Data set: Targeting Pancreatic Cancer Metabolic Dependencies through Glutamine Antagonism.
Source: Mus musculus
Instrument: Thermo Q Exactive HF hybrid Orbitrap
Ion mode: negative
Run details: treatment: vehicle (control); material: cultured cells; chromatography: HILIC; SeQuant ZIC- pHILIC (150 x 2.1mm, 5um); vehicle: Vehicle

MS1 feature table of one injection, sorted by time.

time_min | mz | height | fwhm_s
24.87 | 78.0261 | 5.3e4 | 13
24.90 | 141.0074 | 1.8e5 | 32
24.90 | 114.9349 | 1.3e5 | 43
24.90 | 78.0375 | 9.8e4 | 30
24.90 | 121.9280 | 7.8e4 | 33
24.92 | 440.6884 | 1.7e5 | 19
24.92 | 367.7503 | 1.6e5 | 18
24.92 | 141.0065 | 1.4e5 | 28
24.92 | 185.9751 | 1.4e5 | 22
24.92 | 78.0737 | 1.3e5 | 14
24.92 | 78.0326 | 7.2e4 | 13
24.92 | 207.9526 | 6.4e4 | 22
24.92 | 241.9206 | 5.8e4 | 6
24.92 | 80.0235 | 5.6e4 | 29
24.92 | 110.7744 | 3.0e4 | 5
24.95 | 207.0023 | 8.1e4 | 34
24.95 | 162.8842 | 7.4e4 | 13
24.95 | 110.7912 | 6.2e4 | 6
24.95 | 224.9151 | 5.2e4 | 17
24.95 | 350.8688 | 4.8e4 | 25
24.95 | 611.3543 | 4.4e4 | 8
24.95 | 87.2730 | 3.1e4 | 11
24.97 | 121.9756 | 1.3e5 | 23
24.97 | 221.3644 | 4.7e4 | 13
24.97 | 206.0459 | 3.9e4 | 23
24.99 | 107.9329 | 1.8e5 | 20
24.99 | 208.9534 | 4.2e4 | 16
25.01 | 121.9354 | 1.2e5 | 5
25.01 | 91.0366 | 7.7e4 | 41
25.03 | 78.0640 | 1.8e5 | 6
25.03 | 78.0411 | 1.7e5 | 5
25.03 | 78.0528 | 1.5e5 | 6
25.03 | 487.8251 | 1.3e5 | 9
25.03 | 78.0755 | 6.1e4 | 9
25.03 | 142.9810 | 5.5e4 | 22
25.03 | 162.5079 | 4.9e4 | 10
25.03 | 216.8120 | 3.5e4 | 7
25.05 | 93.0176 | 6.3e4 | 86
25.05 | 168.9609 | 2.6e4 | 9
25.07 | 121.9540 | 1.8e5 | 5
25.07 | 196.8660 | 1.0e5 | 94
25.07 | 79.9978 | 3.8e4 | 11
25.07 | 179.0548 | 3.1e4 | 10
25.09 | 335.0028 | 9.0e4 | 6
25.09 | 91.0049 | 7.1e4 | 44
25.09 | 166.9176 | 6.5e4 | 7
25.09 | 487.8297 | 5.9e4 | 11
25.09 | 122.0016 | 4.1e4 | 4
25.09 | 178.9330 | 3.3e4 | 14
25.09 | 78.0670 | 2.9e4 | 6
25.09 | 613.2951 | 2.9e4 | 13
25.11 | 121.9572 | 1.6e5 | 6
25.11 | 121.9346 | 9.1e4 | 12
25.13 | 185.0126 | 3.4e4 | 15
25.13 | 666.2763 | 2.9e4 | 14
25.15 | 78.0505 | 7.1e4 | 6
25.15 | 294.8130 | 6.9e4 | 6
25.15 | 217.8348 | 3.0e4 | 10
25.17 | 140.9470 | 9.4e4 | 8
25.17 | 141.0078 | 8.9e4 | 9
25.17 | 188.8924 | 8.7e4 | 8
25.17 | 100.9664 | 8.1e4 | 8
25.17 | 94.9965 | 6.1e4 | 10
25.17 | 683.4364 | 3.2e4 | 11
25.17 | 84.0079 | 3.1e4 | 77
25.19 | 91.0053 | 7.1e4 | 8
25.24 | 170.9957 | 3.4e4 | 18
25.26 | 101.0024 | 6.1e4 | 7
25.26 | 141.0066 | 5.3e4 | 8
25.28 | 116.9331 | 5.8e4 | 31
25.42 | 94.9630 | 6.7e4 | 10
25.44 | 114.9350 | 1.7e5 | 23
25.44 | 116.9273 | 1.4e5 | 24
25.46 | 125.8987 | 8.2e4 | 29
25.46 | 91.0369 | 6.2e4 | 15
25.49 | 135.9698 | 3.0e4 | 140
25.51 | 106.0396 | 4.4e4 | 7
25.51 | 156.9074 | 3.6e4 | 21
25.51 | 121.9560 | 2.8e4 | 7
25.51 | 167.0564 | 2.7e4 | 14
25.53 | 355.8715 | 5.3e4 | 14
25.53 | 194.9051 | 4.9e4 | 18
25.53 | 232.9238 | 3.3e4 | 25
25.56 | 408.8538 | 8.3e4 | 14
25.56 | 91.0365 | 6.6e4 | 18
25.56 | 375.8678 | 6.5e4 | 13
25.56 | 522.8046 | 3.9e4 | 13
25.56 | 628.7683 | 2.8e4 | 13
25.58 | 94.9960 | 9.1e4 | 18
25.61 | 456.8334 | 6.4e4 | 14
25.61 | 139.0058 | 3.9e4 | 41
25.61 | 173.9566 | 3.3e4 | 20
25.63 | 350.8696 | 1.8e5 | 11
25.63 | 203.8336 | 4.3e4 | 199
25.63 | 538.7784 | 3.2e4 | 8
25.63 | 424.8275 | 2.7e4 | 10
25.65 | 472.8066 | 4.7e4 | 8
25.65 | 284.8977 | 3.5e4 | 14
25.67 | 432.8146 | 1.1e5 | 8
25.70 | 366.8433 | 1.2e5 | 10
25.70 | 448.7885 | 7.5e4 | 11
25.70 | 488.7813 | 3.0e4 | 8
25.74 | 95.9790 | 1.7e5 | 32
25.74 | 94.9631 | 8.4e4 | 14
25.74 | 382.8169 | 8.0e4 | 13
25.74 | 94.9967 | 7.1e4 | 15
25.77 | 464.7622 | 5.8e4 | 14
25.77 | 116.9819 | 2.8e4 | 10
25.79 | 342.8246 | 1.6e5 | 16
25.79 | 156.9509 | 3.6e4 | 28
25.79 | 157.1224 | 2.7e4 | 35
25.81 | 398.7907 | 7.7e4 | 38
25.84 | 194.9073 | 2.7e4 | 13
25.89 | 114.9351 | 1.6e5 | 49
25.89 | 91.0365 | 6.6e4 | 32
25.89 | 156.9512 | 3.0e4 | 38
25.93 | 336.8166 | 3.1e4 | 25
25.96 | 414.7646 | 7.6e4 | 29
25.96 | 480.7361 | 5.4e4 | 35
25.96 | 121.9556 | 2.7e4 | 17
25.96 | 512.6839 | 2.7e4 | 19
25.98 | 292.8271 | 1.8e5 | 22
25.98 | 198.9045 | 1.6e5 | 20
25.98 | 238.8586 | 1.2e5 | 22
25.98 | 374.7723 | 1.0e5 | 22
25.98 | 496.7102 | 5.0e4 | 26
25.98 | 222.8846 | 4.8e4 | 45
25.98 | 278.8511 | 3.6e4 | 36
25.98 | 430.7387 | 3.4e4 | 21
25.98 | 194.9069 | 3.2e4 | 25
26.00 | 97.9825 | 7.0e4 | 21
26.03 | 358.7987 | 1.6e5 | 32
26.03 | 74.9667 | 7.4e4 | 24
26.03 | 116.9351 | 6.9e4 | 11
26.03 | 91.0049 | 6.4e4 | 24
26.03 | 182.9304 | 4.0e4 | 31
26.03 | 72.9572 | 3.6e4 | 26
26.03 | 95.9672 | 3.5e4 | 26
26.03 | 416.7625 | 2.8e4 | 28
26.05 | 89.0416 | 1.3e5 | 135
26.05 | 360.7963 | 3.8e4 | 33
26.05 | 294.8247 | 3.7e4 | 24
26.07 | 94.9961 | 9.7e4 | 40
26.07 | 116.9811 | 7.3e4 | 26
26.07 | 93.0177 | 6.8e4 | 280
26.07 | 116.9362 | 3.5e4 | 7
26.07 | 96.0019 | 3.4e4 | 12
26.09 | 72.9800 | 3.3e4 | 12
26.09 | 121.9560 | 2.9e4 | 8
26.14 | 94.9626 | 9.3e4 | 56
26.14 | 91.0052 | 6.5e4 | 39
26.14 | 205.8316 | 4.9e4 | 202
26.23 | 166.0918 | 2.8e4 | 32
26.25 | 125.8987 | 7.6e4 | 21
26.30 | 382.8170 | 7.4e4 | 18
26.35 | 139.0059 | 5.6e4 | 18
26.35 | 167.0566 | 2.8e4 | 67
26.37 | 448.7887 | 4.0e4 | 17
26.39 | 326.8510 | 1.3e5 | 18
26.42 | 94.9967 | 7.9e4 | 10
26.42 | 432.8149 | 4.0e4 | 21
26.44 | 366.8430 | 6.9e4 | 19
26.44 | 174.9543 | 2.6e4 | 17
26.49 | 178.9333 | 1.9e5 | 25
26.51 | 167.0569 | 3.1e4 | 17
26.53 | 310.8771 | 1.2e5 | 32
26.58 | 350.8692 | 7.2e4 | 40
26.58 | 121.9566 | 2.8e4 | 21
26.60 | 94.9969 | 3.4e4 | 14
26.60 | 168.0493 | 2.6e4 | 47
26.63 | 416.8411 | 4.3e4 | 35
26.65 | 125.8988 | 5.1e4 | 21
26.65 | 172.9156 | 3.2e4 | 13
26.67 | 94.9628 | 1.0e5 | 15
26.67 | 167.0569 | 3.1e4 | 40
26.67 | 166.0143 | 3.0e4 | 39
26.67 | 127.9826 | 2.7e4 | 40
26.74 | 91.0369 | 6.1e4 | 36
26.74 | 172.9983 | 3.2e4 | 10
26.74 | 166.0925 | 3.0e4 | 31
26.77 | 94.9965 | 1.1e5 | 25
26.77 | 139.0059 | 8.8e4 | 24
26.79 | 121.9544 | 2.9e4 | 11
26.81 | 94.9960 | 9.2e4 | 6
26.83 | 114.9351 | 1.3e5 | 18
26.86 | 94.9629 | 1.0e5 | 21
26.86 | 166.0147 | 3.2e4 | 62
26.86 | 127.9833 | 2.7e4 | 35
26.93 | 139.0059 | 7.2e4 | 24
26.95 | 121.9551 | 2.8e4 | 8
26.97 | 400.8668 | 4.1e4 | 104
27.00 | 140.9771 | 5.3e4 | 38
27.02 | 121.9563 | 2.8e4 | 8
27.09 | 140.9771 | 4.8e4 | 30
27.09 | 158.9437 | 2.8e4 | 40
27.14 | 94.9961 | 1.0e5 | 6
27.14 | 172.9989 | 3.6e4 | 35
27.14 | 168.0494 | 2.9e4 | 42
27.20 | 121.0283 | 2.9e4 | 140
27.23 | 121.9569 | 2.7e4 | 10
27.30 | 94.9961 | 1.1e5 | 7
27.30 | 125.8988 | 5.5e4 | 17
27.30 | 165.0186 | 3.8e4 | 82
27.30 | 121.9554 | 2.8e4 | 7
27.36 | 172.9159 | 3.9e4 | 51
27.36 | 155.9458 | 3.1e4 | 68
27.39 | 114.9351 | 1.0e5 | 7
27.39 | 121.9568 | 2.8e4 | 7
27.41 | 168.0495 | 2.7e4 | 29
27.43 | 194.9391 | 2.7e4 | 64
27.46 | 134.9719 | 3.5e4 | 82
27.52 | 139.0059 | 7.2e4 | 41
27.52 | 121.9566 | 2.7e4 | 12
27.57 | 114.9351 | 1.1e5 | 11
27.57 | 91.0369 | 6.4e4 | 43
27.57 | 166.0927 | 3.0e4 | 24
27.69 | 94.9961 | 1.1e5 | 13
27.69 | 168.0493 | 2.8e4 | 40
27.69 | 121.9575 | 2.7e4 | 8
27.73 | 114.9351 | 1.1e5 | 13
27.76 | 121.9556 | 2.9e4 | 4
27.78 | 94.9625 | 8.3e4 | 14
27.78 | 166.0152 | 3.2e4 | 24
27.83 | 178.9332 | 3.3e4 | 89
27.83 | 106.0398 | 3.1e4 | 7
27.85 | 91.0365 | 6.7e4 | 11
27.85 | 121.9560 | 2.7e4 | 6
27.87 | 120.9713 | 3.6e4 | 14
27.89 | 94.9627 | 1.1e5 | 51
27.92 | 121.0283 | 3.4e4 | 94
27.96 | 91.0369 | 6.2e4 | 10
27.96 | 167.0569 | 3.5e4 | 61
27.99 | 94.9964 | 1.1e5 | 14
27.99 | 172.9979 | 3.9e4 | 27
27.99 | 140.9773 | 3.8e4 | 15
28.04 | 139.0060 | 8.4e4 | 21
28.04 | 172.9154 | 4.0e4 | 21
28.06 | 114.9351 | 1.1e5 | 17
28.08 | 172.9993 | 3.5e4 | 8
28.08 | 121.9572 | 2.8e4 | 15
28.13 | 91.0365 | 6.9e4 | 8
28.15 | 155.9463 | 3.1e4 | 28
28.18 | 114.9351 | 9.9e4 | 10
28.18 | 157.1223 | 2.7e4 | 101
28.20 | 194.9392 | 3.7e4 | 68
28.20 | 166.0918 | 3.1e4 | 44
28.22 | 121.9577 | 2.6e4 | 14
28.27 | 91.0050 | 6.5e4 | 20
28.27 | 166.0141 | 2.9e4 | 22
28.31 | 91.0371 | 6.4e4 | 16
28.31 | 172.9993 | 3.4e4 | 15
28.34 | 114.9351 | 1.0e5 | 16
28.34 | 139.0059 | 7.7e4 | 19
28.34 | 155.9459 | 3.0e4 | 37
28.36 | 165.0186 | 4.1e4 | 60
28.36 | 140.9770 | 4.0e4 | 79
28.36 | 172.9167 | 3.7e4 | 12
28.40 | 125.8988 | 5.4e4 | 31
28.40 | 121.9579 | 2.6e4 | 12
28.47 | 158.9430 | 2.7e4 | 28
28.50 | 167.0568 | 3.7e4 | 50
28.50 | 121.9588 | 2.7e4 | 5
28.52 | 168.0493 | 2.9e4 | 72
28.56 | 154.9585 | 3.5e4 | 34
28.61 | 114.9351 | 1.1e5 | 7
28.61 | 94.9962 | 1.1e5 | 18
28.63 | 121.9576 | 2.9e4 | 25
28.68 | 134.9723 | 2.8e4 | 10
28.70 | 94.9624 | 9.0e4 | 21
28.70 | 156.9427 | 3.0e4 | 154
28.72 | 114.9351 | 9.2e4 | 30
28.77 | 139.0060 | 9.0e4 | 30
28.77 | 121.9583 | 2.9e4 | 8
28.82 | 125.8987 | 5.3e4 | 14
28.82 | 165.0186 | 4.7e4 | 76
28.82 | 76.9810 | 2.6e4 | 66
28.86 | 106.0398 | 7.8e4 | 8
28.86 | 172.9155 | 3.6e4 | 19
28.89 | 91.0050 | 6.0e4 | 28
28.89 | 155.9460 | 2.7e4 | 68
28.91 | 121.9574 | 2.9e4 | 17
28.95 | 106.0398 | 9.4e4 | 6
29.00 | 116.9335 | 2.6e4 | 13
29.09 | 125.8988 | 3.4e4 | 8
29.12 | 91.0370 | 6.9e4 | 14
29.12 | 172.9990 | 3.5e4 | 35
29.12 | 166.0928 | 3.1e4 | 35
29.16 | 167.0569 | 3.6e4 | 39
29.21 | 89.0417 | 1.2e5 | 89
29.21 | 114.9351 | 9.9e4 | 22
29.21 | 154.9587 | 3.3e4 | 56
29.26 | 125.8988 | 4.1e4 | 18
29.28 | 94.9630 | 1.0e5 | 21
29.28 | 91.0055 | 6.6e4 | 18
29.28 | 166.0152 | 3.1e4 | 10
29.30 | 94.9968 | 7.2e4 | 4
29.37 | 139.0060 | 8.6e4 | 29
29.40 | 94.9624 | 7.3e4 | 8
29.47 | 178.9333 | 2.8e4 | 60
29.51 | 172.9695 | 3.9e4 | 28
29.51 | 121.9594 | 2.7e4 | 24
29.58 | 114.9351 | 8.8e4 | 19
29.65 | 91.0369 | 6.6e4 | 12
29.67 | 121.9597 | 2.6e4 | 18
29.76 | 125.8987 | 4.3e4 | 15
29.90 | 91.0370 | 6.4e4 | 12
29.90 | 172.9993 | 2.9e4 | 11
